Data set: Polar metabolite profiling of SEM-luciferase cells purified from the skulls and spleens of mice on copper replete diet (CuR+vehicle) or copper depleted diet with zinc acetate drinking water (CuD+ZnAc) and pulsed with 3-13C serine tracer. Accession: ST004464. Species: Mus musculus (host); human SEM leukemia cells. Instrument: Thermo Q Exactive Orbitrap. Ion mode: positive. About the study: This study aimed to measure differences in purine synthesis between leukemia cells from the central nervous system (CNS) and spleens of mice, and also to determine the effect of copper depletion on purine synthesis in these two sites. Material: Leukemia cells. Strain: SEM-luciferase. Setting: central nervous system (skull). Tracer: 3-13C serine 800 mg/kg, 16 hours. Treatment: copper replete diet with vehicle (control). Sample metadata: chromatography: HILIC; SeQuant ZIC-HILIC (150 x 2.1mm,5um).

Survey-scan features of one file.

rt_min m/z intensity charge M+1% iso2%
4.54 750.375 2.7e5 - - -
4.54 396.177 2.6e5 - - -
4.54 187.180 1.9e5 - - -
4.54 496.909 1.7e5 - - -
4.54 791.594 1.5e5 - - -
4.54 421.312 1.4e5 - - -
4.54 150.112 1.4e5 - - -
4.54 132.142 1.2e5 - - -
4.54 222.146 1.2e5 - - -
4.56 194.084 1.1e6 - - -
4.56 177.057 5.3e5 - - -
4.56 413.119 2.9e5 - - -
4.56 193.154 2.8e5 - - -
4.56 207.016 1.9e5 - - -
4.56 297.231 1.4e5 - - -
4.56 512.382 1.4e5 - - -
4.58 168.010 2.6e5 - - -
4.58 112.075 2.2e5 - - -
4.58 152.070 1.8e5 - - -
4.58 98.096 1.6e5 - - -
4.60 118.077 8.9e5 - - -
4.60 831.879 2.6e5 - - -
4.60 807.539 2.2e5 - - -
4.60 231.093 2.1e5 - - -
4.60 410.351 1.9e5 - - -
4.60 362.140 1.7e5 - - -
4.60 84.063 1.6e5 - - -
4.60 648.225 1.5e5 - - -
4.60 124.039 1.4e5 - - -
4.62 432.255 3.4e5 - - -
4.62 154.049 2.6e5 - - -
4.62 245.188 2.2e5 - - -
4.62 269.080 2.1e5 - - -
4.62 332.317 1.7e5 - - -
4.62 90.659 1.6e5 - - -
4.62 156.065 1.5e5 - - -
4.62 356.263 1.5e5 - - -
4.62 289.063 1.3e5 - - -
4.62 773.593 1.1e5 - - -
4.64 118.093 1.1e6 - - -
4.64 708.455 3.9e5 1 42 -
4.64 91.713 2.0e5 - - -
4.64 199.143 1.9e5 - - -
4.64 556.408 1.7e5 - - -
4.66 142.086 2.5e5 - - -
4.66 158.190 2.1e5 - - -
4.66 269.099 2.0e5 - - -
4.66 774.603 1.8e5 - - -
4.66 91.106 1.8e5 - - -
4.66 421.313 1.5e5 - - -
4.66 567.029 1.5e5 - - -
4.68 560.012 4.9e5 - - -
4.68 380.318 1.9e5 - - -
4.68 370.312 1.7e5 - - -
4.68 305.145 1.4e5 - - -
4.68 158.117 1.3e5 - - -
4.68 548.194 1.3e5 - - -
4.70 354.971 2.1e5 - - -
4.70 111.055 1.6e5 - - -
4.70 408.346 1.0e5 - - -
4.71 102.066 2.5e5 - - -
4.71 461.181 1.9e5 - - -
4.71 310.299 1.2e5 - - -
4.73 140.068 8.6e5 - - -
4.73 254.102 2.7e5 - - -
4.73 841.920 2.2e5 - - -
4.73 368.406 2.0e5 - - -
4.73 174.123 1.2e5 - - -
4.73 84.620 9.4e4 - - -
4.75 177.142 3.3e5 - - -
4.75 571.993 1.7e5 - - -
4.75 256.169 1.6e5 - - -
4.75 91.713 1.6e5 - - -
4.75 87.623 1.0e5 - - -
4.77 112.050 6.1e5 - - -
4.77 118.102 5.5e5 - - -
4.77 118.098 4.6e5 - - -
4.77 118.072 4.5e5 - - -
4.77 136.021 2.8e5 - - -
4.77 192.137 2.5e5 - - -
4.77 193.001 2.1e5 - - -
4.77 246.063 2.0e5 - - -
4.79 118.050 1.2e6 - - -
4.79 118.077 9.7e5 - - -
4.79 845.410 4.6e5 - - -
4.79 121.093 2.0e5 - - -
4.79 150.026 1.7e5 - - -
4.79 115.050 1.6e5 - - -
4.79 151.096 1.4e5 - - -
4.81 118.095 9.2e5 - - -
4.81 118.075 6.2e5 - - -
4.81 112.086 5.9e5 - - -
4.81 118.100 4.7e5 - - -
4.81 830.426 3.9e5 1 64 -
4.81 202.179 3.2e5 - - -
4.81 261.123 2.4e5 - - -
4.81 403.096 2.3e5 - - -
4.81 231.093 2.2e5 - - -
4.81 242.153 1.6e5 - - -
4.81 242.207 1.5e5 - - -
4.81 419.091 1.4e5 - - -
4.81 747.575 1.4e5 - - -
4.81 285.048 1.3e5 - - -
4.83 118.096 4.3e5 - - -
4.83 118.070 3.7e5 - - -
4.83 118.109 3.1e5 - - -
4.83 815.603 2.5e5 - - -
4.83 247.082 2.3e5 - - -
4.83 477.921 2.3e5 - - -
4.83 157.133 2.2e5 - - -
4.83 658.475 2.1e5 - - -
4.83 709.457 1.8e5 - - -
4.83 299.150 1.3e5 - - -
4.83 87.623 1.0e5 - - -
4.85 175.147 2.0e5 - - -
4.85 439.356 1.8e5 - - -
4.85 601.035 1.7e5 - - -
4.85 111.055 1.6e5 - - -
4.85 90.055 1.4e5 - - -
4.85 444.283 1.4e5 - - -
4.85 242.170 1.3e5 - - -
4.85 86.060 1.1e5 - - -
4.85 227.076 1.1e5 - - -
4.87 844.407 7.5e5 - - -
4.87 81.044 5.8e5 - - -
4.87 846.876 1.8e5 - - -
4.87 155.106 1.5e5 - - -
4.87 256.221 1.4e5 - - -
4.87 853.862 1.3e5 - - -
4.87 445.309 1.3e5 - - -
4.89 118.120 1.0e6 - - -
4.89 200.175 4.7e5 - - -
4.89 129.104 4.3e5 - - -
4.89 166.052 2.7e5 - - -
4.89 152.070 2.0e5 - - -
4.89 192.086 1.7e5 - - -
4.89 269.203 1.6e5 - - -
4.89 173.091 1.3e5 - - -
4.89 448.337 1.3e5 - - -
4.89 200.127 1.3e5 - - -
4.89 302.184 1.2e5 - - -
4.89 441.921 1.2e5 - - -
4.91 237.191 6.6e5 - - -
4.91 424.340 2.7e5 - - -
4.91 208.168 2.1e5 - - -
4.91 410.918 1.9e5 - - -
4.91 85.028 1.6e5 - - -
4.91 633.007 1.5e5 - - -
4.91 350.289 1.4e5 - - -
4.91 420.296 1.4e5 - - -
4.91 356.263 1.2e5 - - -
4.91 151.055 1.1e5 - - -
4.91 184.132 1.1e5 - - -
4.91 95.060 1.1e5 - - -
4.91 143.081 1.1e5 - - -
4.93 144.080 9.0e5 - - -
4.93 129.102 5.4e5 - - -
4.93 394.331 4.8e5 - - -
4.93 170.059 4.5e5 - - -
4.93 814.431 3.4e5 1 65 -
4.93 621.406 2.7e5 - - -
4.93 533.354 2.6e5 - - -
4.93 614.449 2.6e5 - - -
4.93 267.076 2.3e5 - - -
4.93 170.117 2.3e5 - - -
4.93 796.510 2.2e5 - - -
4.93 143.072 1.9e5 - - -
4.93 780.558 1.8e5 - - -
4.93 117.085 1.7e5 - - -
4.93 127.072 1.7e5 - - -
4.93 795.578 1.6e5 - - -
4.93 702.504 1.6e5 - - -
4.93 157.071 1.6e5 - - -
4.93 180.101 1.4e5 - - -
4.93 476.277 1.4e5 - - -
4.93 115.054 1.4e5 - - -
4.93 378.150 1.3e5 - - -
4.93 600.433 1.2e5 - - -
4.94 109.063 6.4e5 - - -
4.94 132.080 4.2e5 - - -
4.94 166.107 2.1e5 - - -
4.94 353.308 2.0e5 - - -
4.94 206.093 1.9e5 - - -
4.94 219.054 1.9e5 - - -
4.94 198.103 1.8e5 - - -
4.94 858.402 1.6e5 - - -
4.94 142.065 1.4e5 - - -
4.94 744.556 1.4e5 - - -
4.94 813.652 1.4e5 - - -
4.94 189.067 1.3e5 - - -
4.94 520.299 1.2e5 - - -
4.94 87.026 1.1e5 - - -
4.94 210.110 1.1e5 - - -
4.96 159.091 1.0e6 - - -
4.96 118.065 9.3e5 - - -
4.96 151.057 2.7e5 - - -
4.96 188.063 2.0e5 - - -
4.96 117.057 2.0e5 - - -
4.96 152.034 1.4e5 - - -
4.96 151.064 1.1e5 - - -
